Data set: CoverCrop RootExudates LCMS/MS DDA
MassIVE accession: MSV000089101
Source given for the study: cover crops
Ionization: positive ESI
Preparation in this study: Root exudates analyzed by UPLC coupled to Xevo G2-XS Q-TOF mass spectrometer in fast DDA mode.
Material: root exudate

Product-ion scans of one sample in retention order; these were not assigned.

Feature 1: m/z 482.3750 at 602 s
**s (> 30 %)** 212.239 318.286
**m (5–30 %)** 95.085 97.099 107.049 121.102 123.118 125.094 171.104 213.242 227.125 318.274 319.290 438.305
**w (≤ 5 %)** 97.110 102.072 107.061 107.091 125.110 153.094 201.133 278.175 283.178 313.140 318.319 341.183 376.360 397.230 414.258 414.277 441.219 443.208 443.224 465.123

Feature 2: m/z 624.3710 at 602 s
**s (> 30 %)** 483.368
**m (5–30 %)** 484.371
**w (≤ 5 %)** 171.103 227.130

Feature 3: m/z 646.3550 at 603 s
**s (> 30 %)** 505.345 603.329
**m (5–30 %)** 164.014 234.170 505.361 506.351 523.373 524.369 604.326
**w (≤ 5 %)** 164.006 300.125 349.914 363.161 482.448 483.381 523.354 600.436

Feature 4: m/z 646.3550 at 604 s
**s (> 30 %)** 505.354 603.324
**m (5–30 %)** 120.968 164.012 483.369 506.359 523.367 603.353 604.337
**w (≤ 5 %)** 176.979 177.004 254.290 283.147 347.086 350.192 351.240 362.257 392.121 415.230 428.354 433.138 448.352 501.309 505.244 505.480 506.334 523.019 565.316 604.209 604.314 605.330 608.371 620.308 620.428 628.434 629.399

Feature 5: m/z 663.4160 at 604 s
**s (> 30 %)** 94.066 142.962 159.114 202.161 210.115 248.127 290.119 317.133 329.166 333.132 344.081 362.213 374.175 375.246 377.132 400.216 404.297 421.101 456.379 494.277 500.287 500.418 507.232 524.334 538.382 549.339 561.973 577.326 582.292 582.808 589.326 594.421 624.028 624.297 629.685 646.425

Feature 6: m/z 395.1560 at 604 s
**s (> 30 %)** 233.082
**m (5–30 %)** 122.066 125.096 129.099 149.098 155.993 169.107 185.094 186.107 189.085 193.121 195.097 196.138 198.109 200.140 203.090 203.104 227.041 234.078 252.140 265.141 266.163 280.256 289.170 296.194 312.847 320.382 322.186 337.161 347.205 350.236 352.209 353.225 354.224 355.197 377.141

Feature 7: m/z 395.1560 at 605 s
**s (> 30 %)** 233.080
**m (5–30 %)** 100.111 106.081 136.934 159.115 163.100 163.153 168.142 169.009 182.995 184.104 188.075 210.114 216.108 222.103 224.089 224.138 233.147 239.163 254.878 259.152 264.208 265.185 268.152 274.182 286.172 307.217 317.141 317.159 319.160 337.278 355.198 355.225 356.226 359.229 389.353

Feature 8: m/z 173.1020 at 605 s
**s (> 30 %)** 131.086
**m (5–30 %)** 91.051 91.058 92.056 105.068 115.064 116.060 117.067 119.088 128.062 129.072 132.094 133.064 145.071 155.089 173.106
**w (≤ 5 %)** 72.082 90.030 92.039 98.099 103.048 103.060 115.055 118.037 127.050 127.057 128.070 130.068 132.071 132.087 133.016 143.085 143.091 157.062 157.079 171.073

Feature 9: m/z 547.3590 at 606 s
**s (> 30 %)** 365.114 384.326 424.151
**m (5–30 %)** 97.064 126.098 149.105 173.104 197.130 217.135 249.022 252.165 259.163 260.120 299.177 331.176 336.370 339.170 345.185 364.156 374.095 384.310 391.199 393.221 399.225 406.211 406.241 424.320 425.142 441.230 447.233 476.018 492.249 504.358 505.336 515.053

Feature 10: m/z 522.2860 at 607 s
**s (> 30 %)** 307.173 317.158 321.189 331.167 331.185 335.170 335.202 349.183 363.163 367.188 377.178 381.208 391.201 409.205 441.222
**m (5–30 %)** 157.075 216.977 243.136 271.138 307.144 322.196 336.167 339.206 345.142 353.214 353.231 363.192 367.205 378.182 382.210 391.183 395.180 395.217 399.227 413.223 413.238

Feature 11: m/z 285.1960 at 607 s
**s (> 30 %)** 71.088 95.082 95.090 109.102 123.118 129.074 173.098 243.126
**m (5–30 %)** 67.055 67.062 69.072 81.065 81.068 96.095 105.067 147.083 149.138 157.092 160.075 160.100 165.073 185.121 186.125 200.106 200.135 201.133 210.129 215.158 226.086 227.173 229.118 242.184 256.128 270.107 270.139 271.038

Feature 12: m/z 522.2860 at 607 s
**s (> 30 %)** 307.169 321.185 331.170 335.164 335.181 349.174 349.188 350.186 353.210 363.157 363.197 367.189 381.203 391.187 395.190 409.204 413.222 413.238 420.265 427.219 441.230
**m (5–30 %)** 171.085 221.148 261.141 271.134 279.170 322.189 331.189 335.201 336.173 363.177 378.187 382.212 391.204 410.205 481.317

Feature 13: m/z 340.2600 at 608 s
**s (> 30 %)** 57.067 117.079 121.090 123.116 133.102 134.099 141.074 153.067 155.089 156.091 157.088 159.116 163.153 170.102 173.141 194.115 195.092 197.100 216.096 221.104 238.084 248.231 248.239 253.104 256.211 264.176 272.237 280.105 280.222 280.271 299.110 299.255 299.267 300.228 310.263 324.210

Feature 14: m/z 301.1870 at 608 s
**s (> 30 %)** 131.088 133.103
**m (5–30 %)** 105.072 109.101 117.074 134.105 147.118 159.120 173.133 185.131
**w (≤ 5 %)** 95.086 116.066 117.067 121.101 143.088 157.098 159.111 174.137 186.134 197.137 199.152 210.106 228.076 287.168

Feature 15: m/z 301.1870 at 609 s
**s (> 30 %)** 133.103
**m (5–30 %)** 91.056 105.072 109.101 117.071 129.070 131.079 131.086 131.095 147.121 173.135 185.135 213.167
**w (≤ 5 %)** 67.057 95.091 105.068 115.052 119.086 129.078 130.077 132.091 143.085 143.096 144.101 155.095 159.114 159.126 174.136 186.133 220.089 223.153 230.184 257.170 271.133 273.155 287.174

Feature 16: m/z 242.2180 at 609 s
**s (> 30 %)** 102.092 116.110 130.128 228.097
**m (5–30 %)** 88.070 88.076 88.085 93.070 95.084 95.093 172.164 173.047 174.077 199.132 201.047 201.066 207.085 224.238 225.154
**w (≤ 5 %)** 71.086 79.058 81.069 85.069 85.099 105.070 114.962 131.088 131.122 137.031 144.085 157.093 158.149 161.127 199.078 209.089 227.087

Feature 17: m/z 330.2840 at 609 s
**s (> 30 %)** 81.069 109.102 109.107 138.133
**m (5–30 %)** 79.052 81.075 105.070 114.969 121.099 135.124 138.125 162.127 163.058 174.135 180.177 188.106 188.146 189.072 193.104 197.139 206.192 211.154 214.081 214.140 233.098 235.156 245.121 249.911 257.164 258.240 271.250 286.244 289.010 290.151 290.253 314.209

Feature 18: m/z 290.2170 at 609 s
**s (> 30 %)** 95.085 107.092 128.063 132.096 138.091 143.086 161.138 217.192 234.130 246.125 247.134 247.149 260.148 273.231 274.156 274.222
**m (5–30 %)** 205.093

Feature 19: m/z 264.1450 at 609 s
**s (> 30 %)** 221.120
**m (5–30 %)** 206.106 208.128 221.136 222.127 222.146 235.123 235.135 235.150 249.142 249.152
**w (≤ 5 %)** 67.059 69.069 79.056 82.079 83.086 109.106 113.082 114.131 150.092 165.072 165.090 171.120 177.059 194.105 194.117 206.096 207.113 208.111 209.095 222.045 223.141 223.155 236.141 247.255 250.086

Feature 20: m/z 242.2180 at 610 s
**s (> 30 %)** 102.091 116.108 201.071
**m (5–30 %)** 57.067 58.030 81.069 86.065 88.072 88.078 93.069 95.087 100.079 103.093 109.104 111.063 128.114 141.069 144.137 144.145 155.049 155.092 157.089 158.157 168.094 173.091 173.123 173.172 195.130 198.233 201.161 202.064 212.154 214.082 224.236 226.158 240.141

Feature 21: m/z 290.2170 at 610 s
**s (> 30 %)** 98.983 137.138 150.147 153.094 157.126 204.100 233.121 234.139 234.200 247.139 276.089
**m (5–30 %)** 109.098 217.115 245.221 248.125

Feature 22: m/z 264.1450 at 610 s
**s (> 30 %)** 221.121
**m (5–30 %)** 100.031 149.038 152.077 181.103 207.109 208.114 222.127 223.117 223.130 235.136 235.148 262.172
**w (≤ 5 %)** 67.058 115.057 118.065 124.122 133.000 137.035 139.105 153.069 163.145 169.104 193.096 196.050 206.083 207.083 209.099 210.116 223.968 223.976 237.056 237.100 248.145 250.148 250.160

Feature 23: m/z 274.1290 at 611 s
**s (> 30 %)** 182.099
**m (5–30 %)** 105.067 105.074 169.100 183.099 196.126 197.128 205.103 219.123 245.128 259.126 259.142 260.141
**w (≤ 5 %)** 70.979 106.078 118.067 118.075 119.072 125.056 130.042 134.980 150.100 157.080 168.073 170.108 176.153 184.121 191.110 197.119 217.114 232.126 233.128 233.143 245.119 246.141 259.112

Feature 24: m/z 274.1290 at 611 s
**s (> 30 %)** 105.075 182.092 182.099 259.140
**m (5–30 %)** 55.053 105.059 105.069 106.077 125.047 131.088 177.066 181.088 182.111 183.073 183.104 197.145 203.100 205.100 205.112 218.166 219.117 230.103 231.118 233.095 245.110 246.143 247.155 257.269 258.137 260.105 260.159
**w (≤ 5 %)** 158.097 163.113 167.074 187.148 190.163

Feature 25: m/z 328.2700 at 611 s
**s (> 30 %)** 187.110 187.119
**m (5–30 %)** 95.082 147.127 161.046 171.081 171.125 199.111 199.120 209.130 213.127 213.138 227.095 227.145 269.198
**w (≤ 5 %)** 171.072 171.117 173.098 188.111 269.142 284.239

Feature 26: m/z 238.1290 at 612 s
**s (> 30 %)** 195.107 208.113 209.117 209.128 223.135
**m (5–30 %)** 167.080 168.086 180.080 181.089 181.100 182.093 194.097 195.099 196.112 210.058 210.127 222.129 224.069
**w (≤ 5 %)** 107.083 135.046 146.996 153.024 156.083 167.068 178.086 179.090 179.927 180.091 196.085 197.143 210.138 220.162 222.120 224.109 224.133 224.151

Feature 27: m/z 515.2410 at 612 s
**s (> 30 %)** 336.362
**m (5–30 %)** 142.128 147.117 190.165 192.007 198.110 207.095 221.063 221.163 222.107 231.084 231.146 233.098 239.147 256.144 262.121 278.114 291.003 317.204 336.384 345.196 348.192 362.364 389.201 389.694 398.279 434.141 439.247 448.302 456.257 473.240 474.274 474.310 497.454 498.295 501.243

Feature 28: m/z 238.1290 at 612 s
**s (> 30 %)** 181.093 195.106 208.113 209.119 210.127 223.135
**m (5–30 %)** 167.074 180.086 181.085 182.098 194.096 194.108 195.093 196.112 196.125 208.103 222.122 222.140 223.056 223.104 223.151 224.143
**w (≤ 5 %)** 81.068 85.028 95.086 98.976 109.970 111.015 124.069 153.075 167.087 195.124 197.119 223.750 224.118 238.126

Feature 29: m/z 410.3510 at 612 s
**s (> 30 %)** 371.164
**m (5–30 %)** 68.999 91.059 107.085 109.099 124.990 132.095 135.122 136.119 137.136 139.118 147.113 163.125 163.160 171.092 177.164 187.159 197.134 201.173 215.099 218.161 219.102 220.088 267.136 268.307 275.294 319.004 327.082 330.318 339.189 369.130 369.222 371.238 375.034 384.287 402.170

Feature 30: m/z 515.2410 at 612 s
**s (> 30 %)** 334.211 336.368
**m (5–30 %)** 81.078 89.061 121.069 134.094 152.111 155.144 186.922 200.155 211.129 227.209 239.231 240.223 253.191 265.101 275.126 307.323 308.167 311.178 317.192 326.290 329.052 336.357 341.337 350.311 351.136 353.306 370.255 374.286 433.284 434.794 444.175 474.326 486.252 498.275

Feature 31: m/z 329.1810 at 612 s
**s (> 30 %)** 187.112 187.121
**m (5–30 %)** 171.083 188.118 213.128 227.144
**w (≤ 5 %)** 78.986 117.068 134.105 157.068 161.048 198.149 199.109 214.133 251.184 269.190 300.143

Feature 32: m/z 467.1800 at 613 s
**s (> 30 %)** 302.286 311.094 355.075
**m (5–30 %)** 149.133 153.165 198.964 198.976 199.974 224.231 242.949 242.969 257.155 261.114 267.213 274.172 295.187 299.029 303.281 304.306 307.190 311.081 312.086 314.286 335.005 336.993 338.155 356.103 385.171 385.193 385.859 402.263 405.292 405.340 405.383 432.203 452.277

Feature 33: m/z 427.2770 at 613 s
**s (> 30 %)** 274.740
**m (5–30 %)** 228.160 234.203 236.209 237.202 252.042 254.211 254.223 255.227 275.238 275.734 282.278 310.239 311.241 327.132 346.308
**w (≤ 5 %)** 71.086 105.067 109.102 126.103 137.059 153.092 173.139 210.148 237.210 239.244 254.197 275.145 275.251 290.171 307.170 311.228 357.792 367.186 385.301 387.212

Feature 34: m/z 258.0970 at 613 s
**s (> 30 %)** 129.068 145.098 157.104 200.104 215.087 216.095 230.170 243.105 244.091
**m (5–30 %)** 93.029 117.075 119.083 124.087 133.082 135.111 139.015 157.052 169.930 171.085 172.110 176.039 180.094 187.106 189.069 209.020 211.095 212.077 213.061 217.098 225.127 230.115 231.184 242.099 243.086 244.112 248.097

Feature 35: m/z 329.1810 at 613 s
**s (> 30 %)** 187.111
**m (5–30 %)** 105.074 161.133 171.082 188.118 199.111 213.130 227.137
**w (≤ 5 %)** 79.052 93.072 123.085 129.076 149.101 157.073 161.111 162.134 174.133 175.065 183.122 184.127 185.095 185.125 189.071 199.104 200.138 227.094 227.102 227.145 240.116 264.813 269.188 312.190

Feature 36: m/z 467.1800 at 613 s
**s (> 30 %)** 198.971 242.953 304.314 311.094 355.070 355.088
**m (5–30 %)** 80.955 101.120 127.071 135.126 149.136 154.091 182.094 193.197 210.086 228.164 231.208 242.086 242.965 303.288 303.297 311.108 313.276 321.011 339.190 356.087 356.101 375.275 381.309 385.152 389.213 421.293 426.234 426.272 438.296 450.302

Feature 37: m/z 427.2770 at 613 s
**s (> 30 %)** 274.740 275.240
**m (5–30 %)** 210.157 234.199 234.207 236.199 254.212 310.236 427.282
**w (≤ 5 %)** 55.061 83.089 95.086 97.104 105.106 110.045 142.125 152.110 154.121 154.129 172.134 188.182 228.157 228.240 236.215 245.112 248.170 255.216 257.257 273.004 282.274 282.286 307.175 313.273 317.173 345.137 371.740

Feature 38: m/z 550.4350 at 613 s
**s (> 30 %)** 386.342
**m (5–30 %)** 222.222 387.346

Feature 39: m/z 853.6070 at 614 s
**s (> 30 %)** 689.489 853.607
**m (5–30 %)** 690.491
**w (≤ 5 %)** 133.085 189.170 314.152 368.127 420.296 429.272 491.555 548.476 563.158 565.280 566.472 626.459 628.344 646.437 647.438 665.073 674.478 690.470 712.581 713.623 723.359 730.598 731.978 745.426 756.413 771.442 782.441 811.577 812.937 818.477 835.588 841.793 845.596

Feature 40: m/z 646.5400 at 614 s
**s (> 30 %)** 482.437
**m (5–30 %)** 482.471 483.442 549.476
**w (≤ 5 %)** 201.028 281.112 349.182 352.175 406.858 451.937 483.415 483.469 492.270 495.224 524.865 548.307 548.456 548.478 565.135 572.191 587.323 606.373 629.319
